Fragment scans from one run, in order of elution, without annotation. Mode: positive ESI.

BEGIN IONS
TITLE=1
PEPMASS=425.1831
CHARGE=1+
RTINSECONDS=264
329.1387 100
287.1280 91
347.1490 91
301.1435 83
269.1171 80
375.1442 80
315.1229 72
241.1232 71
273.1120 69
227.1073 61
407.1706 61
231.1011 59
199.1118 57
283.1333 55
393.1548 55
245.1180 54
361.1648 54
333.1335 54
END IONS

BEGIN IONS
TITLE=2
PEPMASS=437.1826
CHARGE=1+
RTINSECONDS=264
359.1489 100
313.1436 99
419.1674 98
341.1382 97
299.1281 93
253.1232 79
281.1175 73
373.1647 68
295.1327 64
405.1569 62
387.1427 62
271.1326 60
327.1597 58
239.1075 58
345.1331 55
199.1118 55
331.1541 54
211.1116 54
END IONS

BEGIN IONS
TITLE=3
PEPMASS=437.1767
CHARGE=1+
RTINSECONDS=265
359.1490 100
419.1661 88
313.1437 82
341.1382 81
299.1278 80
239.1073 66
253.1227 65
281.1170 62
327.1231 62
271.1324 60
387.1410 59
285.1485 58
257.1172 56
199.1117 56
267.1379 55
173.0958 53
405.1561 53
391.1754 51
END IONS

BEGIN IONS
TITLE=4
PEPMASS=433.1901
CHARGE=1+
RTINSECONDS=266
433.1872 100
415.1753 19
401.1644 14
355.1541 13
327.1593 13
309.1479 13
387.1829 13
369.1694 12
253.1223 12
267.1405 12
337.1424 12
323.1648 11
281.1532 11
397.1620 10
295.1324 10
197.0965 10
157.1011 10
211.1121 10
END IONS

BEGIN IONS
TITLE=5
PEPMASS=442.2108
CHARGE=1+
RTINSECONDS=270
407.1701 100
347.1490 90
393.1558 79
375.1440 68
329.1379 65
379.1774 56
365.1609 53
361.1642 52
287.1278 50
425.1829 49
301.1433 47
269.1174 45
315.1228 43
333.1332 42
357.1331 42
389.1575 40
305.1384 39
319.1548 37
END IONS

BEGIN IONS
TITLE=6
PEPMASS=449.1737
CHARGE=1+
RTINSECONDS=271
371.1473 100
283.1330 82
325.1441 81
431.1601 75
343.1533 70
311.1279 70
297.1128 64
417.1531 64
297.1428 62
353.1395 60
269.1169 60
199.1121 60
403.1734 59
265.1233 57
109.0645 57
329.1389 55
353.1736 54
279.1373 54
END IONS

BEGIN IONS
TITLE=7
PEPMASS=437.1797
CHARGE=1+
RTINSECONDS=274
299.1280 100
313.1433 99
419.1665 98
359.1491 95
341.1382 83
271.1332 81
253.1239 76
257.1169 73
331.1542 72
239.1079 71
405.1527 64
211.1120 63
387.1391 63
345.1332 61
377.1606 61
327.1222 59
267.1376 59
285.1123 59
END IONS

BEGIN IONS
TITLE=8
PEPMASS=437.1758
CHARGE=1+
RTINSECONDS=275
359.1484 100
313.1434 91
419.1644 85
299.1277 85
341.1385 82
271.1329 72
281.1169 66
341.1754 66
327.1223 66
345.1330 64
373.1638 63
257.1176 62
253.1231 60
285.1168 57
267.1382 57
215.1065 57
387.1407 57
157.1015 54
END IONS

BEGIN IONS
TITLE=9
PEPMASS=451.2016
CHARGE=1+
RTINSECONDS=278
451.2031 100
433.1853 46
313.1437 45
355.1543 44
327.1595 43
419.1770 42
267.1379 42
271.1331 35
341.1385 35
243.1017 34
309.1485 34
391.1789 33
253.1226 32
295.1328 32
373.1647 31
299.1327 30
281.1172 29
299.1642 29
END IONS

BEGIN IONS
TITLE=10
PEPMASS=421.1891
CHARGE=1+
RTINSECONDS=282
421.1859 100
343.1544 34
403.1727 34
297.1489 27
325.1434 23
241.1225 23
311.1277 21
389.1606 20
315.1591 20
357.1704 20
283.1331 20
371.1487 18
255.1387 18
361.1654 18
385.1638 18
301.1434 17
227.1064 16
109.0650 16
END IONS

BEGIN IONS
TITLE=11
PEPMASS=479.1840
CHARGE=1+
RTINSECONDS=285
479.1894 100
401.1557 11
119.0854 11
447.1669 10
369.1696 10
253.1235 10
239.1072 9
341.1383 9
295.1335 9
145.1014 8
323.1279 8
461.1776 8
93.0699 8
195.1174 8
299.1272 8
309.1116 8
107.0855 8
215.1067 7
END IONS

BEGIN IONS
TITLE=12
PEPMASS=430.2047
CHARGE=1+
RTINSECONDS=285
381.1551 100
335.1495 95
395.1696 90
303.1225 84
363.1440 79
275.1276 60
317.1383 59
367.1758 55
257.1172 52
215.1067 51
353.1597 49
321.1328 48
247.1325 45
229.1222 44
289.1433 44
261.1122 41
331.1174 40
285.1123 40
END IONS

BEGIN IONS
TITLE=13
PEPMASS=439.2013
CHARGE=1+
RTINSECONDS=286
361.1652 100
343.1538 91
439.2050 83
329.1391 79
269.1175 79
283.1334 77
255.1024 74
227.1074 72
347.1478 71
315.1599 70
421.1865 69
297.1493 68
301.1431 68
311.1280 66
215.1076 66
241.1233 66
255.1389 64
213.1277 62
END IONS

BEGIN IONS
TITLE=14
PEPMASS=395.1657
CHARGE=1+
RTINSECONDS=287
317.1386 100
257.1174 88
377.1588 73
299.1281 70
285.1120 69
229.1229 67
271.1330 67
345.1332 61
215.1069 61
363.1444 60
335.1496 56
275.1279 55
243.1387 53
257.1533 53
173.0961 53
289.1438 52
303.1230 49
211.1127 48
END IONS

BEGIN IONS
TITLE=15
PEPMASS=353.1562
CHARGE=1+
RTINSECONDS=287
275.1279 100
353.1603 99
187.1116 81
215.1069 78
233.1167 74
229.1221 67
173.0960 66
335.1485 64
321.1340 60
201.0909 60
257.1168 60
303.1227 59
247.1329 59
307.1547 55
293.1385 53
219.1013 52
205.1222 49
243.1015 49
END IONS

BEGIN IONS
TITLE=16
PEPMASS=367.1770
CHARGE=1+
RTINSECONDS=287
289.1436 100
229.1224 93
243.1382 83
271.1331 74
349.1647 73
317.1387 66
257.1172 66
335.1496 64
201.0911 62
201.1273 61
303.1590 61
187.1116 59
215.1068 59
247.1331 57
367.1805 56
173.0964 55
331.1540 55
307.1543 52
END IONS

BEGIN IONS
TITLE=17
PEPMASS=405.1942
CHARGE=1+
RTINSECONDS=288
405.1917 100
387.1812 41
327.1596 36
267.1382 27
309.1487 26
373.1698 24
341.1750 24
281.1535 24
253.1228 24
313.1437 24
239.1071 23
373.1215 23
345.1329 23
355.1541 21
299.1335 20
271.1329 20
299.1647 20
157.1017 20
END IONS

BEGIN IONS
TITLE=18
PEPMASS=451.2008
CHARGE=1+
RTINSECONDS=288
373.1650 100
355.1543 85
295.1330 78
313.1434 78
327.1591 76
239.1073 72
267.1379 66
401.1587 65
285.1479 65
299.1279 64
309.1484 64
257.1176 64
433.1850 64
123.0807 61
341.1383 61
419.1743 61
387.1795 60
109.0647 59
END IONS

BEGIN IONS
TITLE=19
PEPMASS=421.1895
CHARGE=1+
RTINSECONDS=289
421.1851 100
343.1540 33
283.1332 27
403.1721 26
371.1491 25
325.1429 25
357.1694 23
375.1809 22
297.1484 21
241.1228 20
315.1594 18
255.1371 18
301.1436 17
223.1126 16
265.1226 16
269.1524 16
329.1391 16
389.1596 16
END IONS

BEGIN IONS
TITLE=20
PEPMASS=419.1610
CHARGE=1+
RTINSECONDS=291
419.1672 100
401.2014 12
341.1749 11
313.1429 10
341.1374 9
387.1365 9
211.1119 9
281.1196 8
267.1377 8
295.1330 8
373.2012 8
239.1066 8
253.1218 7
281.1529 7
327.1584 7
225.1277 7
355.1906 7
323.1639 7
END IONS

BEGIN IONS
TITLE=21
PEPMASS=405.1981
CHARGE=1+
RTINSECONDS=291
327.1598 100
387.1820 76
267.1382 75
359.1858 71
281.1537 67
345.1707 67
309.1483 65
341.1752 63
299.1646 59
299.1285 56
313.1430 56
327.1224 54
373.1682 50
355.1543 49
285.1487 49
295.1692 49
225.1278 49
119.0855 48
END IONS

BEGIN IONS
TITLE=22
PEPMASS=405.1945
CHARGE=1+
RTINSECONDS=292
405.1910 100
387.1827 48
327.1590 36
299.1644 32
267.1379 28
341.1749 28
253.1226 26
345.1697 26
369.1692 26
281.1533 25
359.1855 25
285.1482 25
313.1435 25
225.1265 24
299.1281 23
373.1687 23
239.1432 22
239.1076 20
END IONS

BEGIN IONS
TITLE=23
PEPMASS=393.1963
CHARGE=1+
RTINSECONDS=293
393.1925 100
255.1382 95
375.1809 95
315.1591 93
297.1486 79
241.1225 69
301.1437 68
269.1530 64
343.1540 64
227.1076 61
283.1331 59
329.1750 59
255.1013 56
357.1701 56
199.1114 55
361.1664 53
213.1272 52
227.1425 52
END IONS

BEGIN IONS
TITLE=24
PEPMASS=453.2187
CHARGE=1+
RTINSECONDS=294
343.1540 100
255.1391 95
283.1326 93
357.1698 90
229.1229 89
297.1489 88
255.1006 87
375.1844 83
301.1437 78
329.1385 76
123.0805 75
241.1235 74
315.1540 74
315.1254 73
287.1271 71
421.1470 68
133.1011 68
227.1070 67
END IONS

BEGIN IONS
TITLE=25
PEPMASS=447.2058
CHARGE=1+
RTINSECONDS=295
447.2066 100
369.1692 22
415.1786 18
323.1642 17
309.1488 16
341.1755 15
119.0858 15
281.1166 14
171.1171 14
295.1682 13
383.1853 13
429.1904 13
267.1384 13
105.0697 13
281.1536 12
107.0856 12
299.1636 12
313.1434 12
END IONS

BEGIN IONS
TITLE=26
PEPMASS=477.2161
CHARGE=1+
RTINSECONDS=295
477.2137 100
119.0855 26
399.1807 24
339.1592 21
123.0803 21
445.1912 20
381.1701 19
279.1378 19
105.0701 19
109.0649 19
321.1484 18
95.0856 18
135.0804 18
307.1692 18
133.1014 17
187.1116 16
95.0492 16
83.0493 15
END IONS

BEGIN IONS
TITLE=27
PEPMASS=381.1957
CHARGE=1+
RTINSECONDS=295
303.1592 100
285.1483 80
243.1380 77
215.1068 75
173.0959 72
289.1434 71
331.1543 71
257.1538 69
229.1228 68
363.1818 68
243.1017 61
225.1280 57
303.1231 57
349.1277 56
257.1175 56
119.0856 55
187.1115 52
317.1750 50
END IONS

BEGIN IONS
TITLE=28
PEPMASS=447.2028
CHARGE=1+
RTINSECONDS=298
447.2053 100
309.1486 17
341.1755 16
369.1693 16
327.1597 14
281.1523 14
323.1646 14
109.0651 13
133.1013 13
429.1912 13
195.1169 13
351.1594 12
189.0917 12
267.1384 12
355.1542 12
157.1016 11
295.1335 11
253.1225 11
END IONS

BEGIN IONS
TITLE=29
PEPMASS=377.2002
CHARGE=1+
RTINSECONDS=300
377.1974 100
359.1866 77
317.1385 76
299.1646 70
313.1800 69
285.1485 63
257.1176 62
271.1334 61
299.1282 60
229.1223 60
359.1485 60
239.1068 55
239.1432 54
243.1385 51
345.1685 49
317.1754 49
271.1668 48
171.1165 47
END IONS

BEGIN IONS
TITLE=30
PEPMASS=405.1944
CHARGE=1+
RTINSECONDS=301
405.1916 100
327.1603 27
387.1790 25
281.1546 23
285.1494 22
345.1709 22
341.1762 20
309.1496 20
267.1390 20
225.1284 20
299.1651 20
253.1232 20
313.1440 19
373.1656 19
355.1555 17
197.1319 17
239.1428 16
145.1008 16
END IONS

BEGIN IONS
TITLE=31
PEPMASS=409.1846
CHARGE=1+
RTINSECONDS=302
271.1332 100
331.1544 97
313.1438 90
299.1280 88
317.1390 84
285.1487 84
377.1600 76
253.1230 69
359.1491 69
225.1276 68
229.1228 68
211.1121 63
391.1738 63
243.1385 63
349.1651 63
345.1698 61
215.1071 59
303.1592 54
END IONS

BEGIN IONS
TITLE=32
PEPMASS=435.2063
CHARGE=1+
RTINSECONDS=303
435.2050 100
357.1707 36
417.1876 35
297.1490 30
403.1761 29
325.1434 25
385.1645 24
339.1598 24
283.1332 23
329.1753 23
311.1644 23
279.1382 22
371.1858 21
343.1548 21
213.1269 21
107.0854 21
375.1817 21
269.1544 21
END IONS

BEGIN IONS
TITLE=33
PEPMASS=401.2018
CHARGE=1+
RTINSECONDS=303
401.1970 100
167.0709 22
383.1859 20
383.1441 20
323.1666 20
355.1905 19
109.0651 18
189.0912 17
119.0858 16
341.1388 16
295.1679 16
341.1738 15
337.1804 15
365.1727 15
107.0855 14
135.0805 14
281.1164 14
187.1119 14
END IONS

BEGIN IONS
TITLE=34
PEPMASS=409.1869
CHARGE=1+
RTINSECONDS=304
409.1919 100
331.1543 72
271.1332 59
299.1279 56
377.1598 55
317.1386 51
285.1486 46
243.1382 45
313.1437 44
359.1489 42
257.1164 40
229.1227 39
225.1278 39
391.1728 35
173.0961 35
253.1224 34
303.1590 34
239.1079 33
END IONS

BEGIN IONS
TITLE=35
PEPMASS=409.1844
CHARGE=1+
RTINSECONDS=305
331.1541 100
313.1438 94
299.1279 91
271.1334 88
285.1489 79
229.1227 74
359.1491 70
317.1387 66
257.1169 66
225.1277 64
243.1382 63
391.1729 62
377.1573 61
253.1226 59
211.1124 57
303.1591 57
215.1065 53
173.0961 52
END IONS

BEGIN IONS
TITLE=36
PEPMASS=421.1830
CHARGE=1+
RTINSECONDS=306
343.1543 100
389.1562 96
283.1331 90
297.1487 83
325.1437 80
241.1234 79
315.1594 77
329.1383 77
403.1696 74
255.1386 72
301.1440 66
269.1178 59
371.1484 59
269.1528 59
227.1074 58
343.1909 55
371.1878 55
119.0858 54
END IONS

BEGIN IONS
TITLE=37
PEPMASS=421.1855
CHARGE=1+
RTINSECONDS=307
421.1893 100
343.1537 19
283.1329 18
389.1585 17
241.1229 16
403.1674 16
325.1437 15
297.1488 15
255.1389 15
329.1386 13
371.1488 13
315.1593 13
311.1338 12
265.1227 12
301.1437 12
237.1293 12
227.1072 12
197.1322 12
END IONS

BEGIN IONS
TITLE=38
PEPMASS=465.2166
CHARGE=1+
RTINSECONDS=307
465.2153 100
309.1487 31
327.1594 29
267.1382 27
119.0858 25
133.1014 25
173.0963 25
135.0805 24
387.1809 24
299.1288 23
225.1276 23
373.1653 23
355.1546 22
433.1441 22
295.1331 22
313.1436 22
177.0912 22
369.1687 22
END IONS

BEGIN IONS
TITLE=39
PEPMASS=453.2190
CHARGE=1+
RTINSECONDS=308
343.1542 100
357.1697 78
227.1086 69
315.1603 69
109.0650 66
297.1487 66
283.1331 65
255.1380 64
301.1439 63
375.1792 60
385.1655 59
241.1224 59
325.1433 58
197.0972 56
215.1069 53
167.0705 53
229.1228 53
145.1013 53
END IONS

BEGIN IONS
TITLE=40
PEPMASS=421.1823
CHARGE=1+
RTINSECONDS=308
421.1843 100
343.1534 17
283.1333 17
297.1488 17
329.1384 16
255.1381 15
389.1566 15
403.1672 15
269.1531 15
241.1227 14
361.1672 12
329.1758 12
265.1241 12
311.1277 12
403.2221 12
343.1907 11
157.1013 11
315.1593 11
END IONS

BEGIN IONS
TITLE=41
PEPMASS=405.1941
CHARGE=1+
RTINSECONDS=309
405.1902 100
327.1590 23
267.1381 22
281.1541 22
345.1700 21
373.1666 21
387.1797 21
309.1483 19
225.1275 19
285.1484 18
253.1226 18
355.1539 17
313.1445 16
211.1116 16
215.1075 15
299.1649 15
359.1862 15
157.1017 15
END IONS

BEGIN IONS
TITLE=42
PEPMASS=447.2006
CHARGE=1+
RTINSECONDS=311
415.1758 100
429.1830 99
309.1483 98
351.1587 93
173.0962 92
369.1685 90
133.0651 87
397.1656 82
107.0856 81
119.0854 80
355.1531 79
341.1757 78
369.2082 74
133.1014 73
109.0649 73
171.1169 70
161.0963 70
267.1383 69
END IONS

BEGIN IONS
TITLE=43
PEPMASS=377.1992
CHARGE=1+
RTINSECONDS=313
377.1970 100
299.1645 83
359.1859 82
299.1281 57
281.1532 53
345.1702 53
271.1689 52
285.1486 51
257.1538 51
327.1594 51
317.1745 50
331.1908 47
271.1328 46
313.1798 44
225.1283 41
257.1180 41
239.1070 41
341.1753 40
END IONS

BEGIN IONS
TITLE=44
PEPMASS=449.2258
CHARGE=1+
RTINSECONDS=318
449.2235 100
431.2062 37
311.1645 36
353.1753 36
371.1853 33
399.1801 32
339.1588 32
311.1278 30
357.1693 29
109.0648 27
325.1806 26
297.1487 26
269.1534 25
283.1330 25
187.1122 25
189.0911 25
171.1171 24
119.0857 24
END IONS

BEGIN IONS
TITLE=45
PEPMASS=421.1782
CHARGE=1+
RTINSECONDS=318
283.1338 100
389.1552 85
343.1550 82
255.1385 72
269.1526 67
241.1227 65
269.1182 63
403.2202 62
297.1496 62
325.1808 61
343.1923 60
311.1290 58
107.0855 58
315.1604 58
329.1394 56
227.1070 55
283.1700 55
223.1135 55
END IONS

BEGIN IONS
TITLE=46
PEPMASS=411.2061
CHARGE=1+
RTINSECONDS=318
273.1479 100
301.1438 90
333.1703 90
255.1391 90
241.1229 82
315.1590 81
171.1172 72
173.0961 70
361.1657 69
199.1119 68
379.1786 66
213.1272 66
394.1967 64
231.1385 63
175.1110 60
287.1643 60
259.1320 59
283.1332 58
END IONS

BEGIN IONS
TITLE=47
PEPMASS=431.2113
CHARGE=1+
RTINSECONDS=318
431.2065 100
353.1748 13
413.1946 12
399.1793 11
119.0854 11
107.0858 11
311.1640 9
371.1829 9
339.1586 9
265.1225 9
157.1014 9
173.0966 9
293.1543 8
133.1012 8
185.0959 8
145.1010 8
279.1382 8
183.1172 8
END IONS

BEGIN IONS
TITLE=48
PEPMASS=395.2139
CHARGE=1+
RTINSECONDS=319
215.1067 100
317.1752 97
299.1643 91
317.1381 85
173.0960 84
285.1482 83
271.1333 81
257.1536 80
257.1173 79
243.1384 75
171.1169 71
229.1228 70
135.0805 68
271.1651 68
345.1703 66
303.1597 65
187.1124 64
303.1230 63
END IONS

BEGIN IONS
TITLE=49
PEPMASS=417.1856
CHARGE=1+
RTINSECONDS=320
417.1889 100
399.1732 13
385.1647 10
297.1482 8
311.1642 8
399.2256 8
279.1378 8
199.1122 7
157.1013 7
339.1590 7
159.1170 7
371.1831 7
325.1794 7
145.1012 6
119.0853 6
357.1667 6
283.1336 6
173.0962 6
END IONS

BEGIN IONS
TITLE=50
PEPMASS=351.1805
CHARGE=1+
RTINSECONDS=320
273.1489 100
333.1694 70
255.1382 63
351.1851 61
319.1542 60
213.1277 57
245.1540 56
231.1380 55
301.1435 55
305.1752 53
291.1593 52
171.1167 48
287.1644 47
259.1328 45
227.1429 45
185.1324 42
241.1230 42
157.1011 41
END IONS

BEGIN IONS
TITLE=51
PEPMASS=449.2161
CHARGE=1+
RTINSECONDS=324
449.2209 100
371.1857 25
353.1750 24
339.1586 23
311.1646 23
417.1941 22
297.1492 22
399.1788 22
107.0856 22
293.1539 21
283.1696 21
121.1012 21
157.1012 20
241.1229 20
251.1451 19
145.1013 19
215.1075 19
329.1748 19
END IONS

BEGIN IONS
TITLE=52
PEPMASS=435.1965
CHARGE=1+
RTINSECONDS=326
403.1718 100
417.1850 96
357.1693 94
297.1488 90
325.1435 85
107.0855 82
255.1387 80
159.1169 77
269.1538 75
187.1130 75
389.1951 74
241.1233 72
279.1392 72
237.1283 72
171.1165 69
157.1018 69
215.1072 68
339.1583 68
END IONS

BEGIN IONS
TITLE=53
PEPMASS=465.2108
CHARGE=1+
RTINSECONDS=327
107.0857 100
267.1385 99
109.0649 93
121.1015 93
145.1015 92
433.1848 92
119.0856 91
327.1589 91
175.1120 87
95.0491 86
171.1169 86
203.1066 86
173.0965 84
309.1849 84
133.1012 83
211.1122 82
197.0965 80
161.0963 78
END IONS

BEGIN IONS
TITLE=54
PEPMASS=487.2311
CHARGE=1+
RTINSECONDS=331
487.2354 100
119.0856 15
159.1169 13
109.0650 13
185.0960 13
173.0963 13
107.0857 13
133.1014 11
109.1014 11
171.1171 11
143.0852 10
121.1015 10
95.0493 10
123.0806 10
145.1014 10
187.1117 10
183.1166 9
157.1014 9
END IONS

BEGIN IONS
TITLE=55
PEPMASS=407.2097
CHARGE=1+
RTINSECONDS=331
407.2060 100
329.1747 39
315.1590 39
297.1489 36
357.1686 31
133.1010 30
107.0855 28
269.1534 28
375.1812 27
311.1648 27
255.1388 26
157.1011 26
213.1278 25
251.1433 23
229.1228 23
185.0960 23
287.1646 23
227.1082 23
END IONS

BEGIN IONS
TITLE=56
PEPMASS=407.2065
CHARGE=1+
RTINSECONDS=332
329.1753 100
315.1591 90
269.1537 86
297.1490 82
375.1811 80
255.1384 71
201.0913 68
311.1641 67
357.1696 62
157.1012 57
347.1859 57
171.1165 56
209.1326 55
241.1224 55
283.1695 55
119.0854 52
227.1428 51
227.1078 51
END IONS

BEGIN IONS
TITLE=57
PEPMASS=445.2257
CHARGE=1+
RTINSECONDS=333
445.2257 100
427.2074 16
119.0857 15
121.1013 15
95.0856 15
133.1011 15
413.1978 14
145.1013 14
195.1170 13
349.1805 13
367.1905 12
307.1701 12
107.0856 12
157.1011 12
147.1168 11
191.1070 11
187.1119 11
93.0701 11
END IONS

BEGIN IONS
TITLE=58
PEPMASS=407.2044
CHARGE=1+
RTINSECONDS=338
375.1814 100
329.1750 92
315.1590 90
121.1011 75
269.1540 74
173.0960 69
255.1386 69
287.1645 68
347.1848 66
107.0853 66
357.1702 66
227.1433 64
157.1010 64
297.1487 63
213.1276 60
95.0857 57
301.1799 56
173.1328 56
END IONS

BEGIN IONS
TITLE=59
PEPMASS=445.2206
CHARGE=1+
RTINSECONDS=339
445.2215 100
413.1964 13
133.1012 12
293.1535 11
121.1014 11
107.0857 10
119.0857 10
145.1012 10
161.0962 10
123.0804 9
105.0700 9
95.0855 9
367.1891 9
157.1013 9
385.2009 9
225.1274 9
93.0700 8
197.1328 8
END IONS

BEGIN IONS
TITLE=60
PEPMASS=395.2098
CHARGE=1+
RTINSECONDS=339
243.1383 100
257.1530 99
345.1704 87
285.1486 84
303.1603 70
133.1013 69
107.0855 69
119.0857 66
197.1326 66
363.1786 65
317.1751 64
267.1385 63
145.1012 63
171.1169 61
157.1014 59
123.1170 59
187.1118 59
299.1648 57
END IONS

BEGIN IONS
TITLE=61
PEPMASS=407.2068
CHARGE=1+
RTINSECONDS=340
407.2112 100
315.1590 39
329.1751 34
255.1383 31
297.1486 30
213.1274 28
375.1791 27
347.1868 26
157.1008 25
107.0855 25
269.1524 25
171.1165 24
227.1427 24
133.1015 24
245.1539 23
119.0855 23
145.1013 22
95.0855 21
END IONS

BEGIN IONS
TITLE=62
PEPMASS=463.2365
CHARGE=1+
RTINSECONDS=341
463.2349 100
431.2061 28
95.0854 25
107.0857 23
157.1011 23
119.0855 23
121.1013 22
109.0650 22
445.2179 21
353.1738 21
173.0967 21
171.1173 20
145.1013 20
133.1014 20
187.1116 20
123.0804 19
251.1436 19
109.1013 19
END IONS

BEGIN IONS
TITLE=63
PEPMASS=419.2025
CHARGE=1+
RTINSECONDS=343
419.2048 100
107.0856 13
145.1014 13
121.1015 13
225.1281 11
401.2381 11
95.0856 11
161.0963 11
239.1432 10
119.0857 10
387.1796 9
341.1751 9
157.1013 9
341.2116 9
267.1385 9
133.1011 9
109.1011 9
327.1586 8
END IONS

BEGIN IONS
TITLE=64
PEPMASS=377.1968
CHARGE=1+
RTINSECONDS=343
377.1990 100
345.1695 63
299.1645 61
257.1543 52
285.1489 51
317.1750 47
239.1434 45
267.1383 43
225.1278 40
197.1325 40
327.1596 35
271.1714 34
171.1166 33
359.1850 33
107.0856 31
159.1174 30
157.1016 29
133.1011 29
END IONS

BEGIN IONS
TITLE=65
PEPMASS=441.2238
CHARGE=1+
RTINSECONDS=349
441.2296 100
81.0700 13
95.0857 12
119.0855 12
121.1011 11
409.1995 11
157.1014 10
215.1069 10
173.0962 10
107.0856 10
423.2145 9
133.1013 9
123.0804 9
105.0699 9
173.1322 9
109.1012 9
159.1169 8
109.0648 8
END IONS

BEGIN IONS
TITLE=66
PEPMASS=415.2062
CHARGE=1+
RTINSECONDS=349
415.2120 100
119.0853 19
355.1900 13
107.0855 10
383.1835 10
133.1011 10
183.1171 10
323.1645 10
121.1012 9
337.1807 9
109.1013 8
397.2392 8
295.1689 8
171.1170 8
159.1171 8
383.2244 8
169.1014 8
147.1168 8
END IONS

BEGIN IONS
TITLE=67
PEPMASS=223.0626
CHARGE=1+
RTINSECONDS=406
149.0233 100
223.0640 21
164.0818 19
177.0547 16
123.0805 5
177.1146 5
120.8863 4
121.1012 4
210.1286 4
END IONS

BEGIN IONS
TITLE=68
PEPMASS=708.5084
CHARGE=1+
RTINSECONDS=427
495.2663 100
439.2053 58
607.3914 53
551.3268 47
663.4526 42
383.1422 25
327.0760 12
553.3351 9
496.2665 7
609.4036 6
293.1207 5
END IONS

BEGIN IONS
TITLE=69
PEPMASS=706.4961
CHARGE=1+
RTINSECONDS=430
495.2665 100
439.2033 58
551.3273 56
607.3914 55
663.4547 33
383.1401 29
327.0790 13
178.0496 2
617.5381 2
607.4929 2
478.8830 2
150.1244 2
176.9865 2
END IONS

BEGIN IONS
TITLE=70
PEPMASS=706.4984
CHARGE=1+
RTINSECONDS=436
495.2661 100
551.3299 64
607.3930 59
439.2044 54
663.4523 37
383.1400 29
327.0788 13
551.2510 4
267.0474 4
407.3498 4
105.0064 4
END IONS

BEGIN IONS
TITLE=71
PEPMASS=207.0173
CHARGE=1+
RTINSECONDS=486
115.9640 100
133.9745 40
184.0014 15
156.9905 10
116.9718 8
165.9909 7
207.0178 2
END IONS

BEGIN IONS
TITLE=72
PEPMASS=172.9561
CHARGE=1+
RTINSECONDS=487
150.0141 100
149.9404 84
122.0192 69
90.9032 31
131.9297 25
132.0035 16
99.0032 13
167.9509 8
172.9564 7
145.0350 4
108.9137 3
97.0076 3
104.0084 2
END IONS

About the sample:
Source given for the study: environmental samples
Acquired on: Q Exactive
Study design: Dissolved organic matter was collected from the Eastern Tropical North Pacific oxygen minimum zone on cruises, plus Station M and GOSHIP samples. The design covers depth profiles, OMZ, oxycline and surface waters, and incubation experiments.
Material: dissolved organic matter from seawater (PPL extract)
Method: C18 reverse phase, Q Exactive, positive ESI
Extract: solid phase extraction (PPL), methanol
Title: Lab ETNP 2017 and 2018
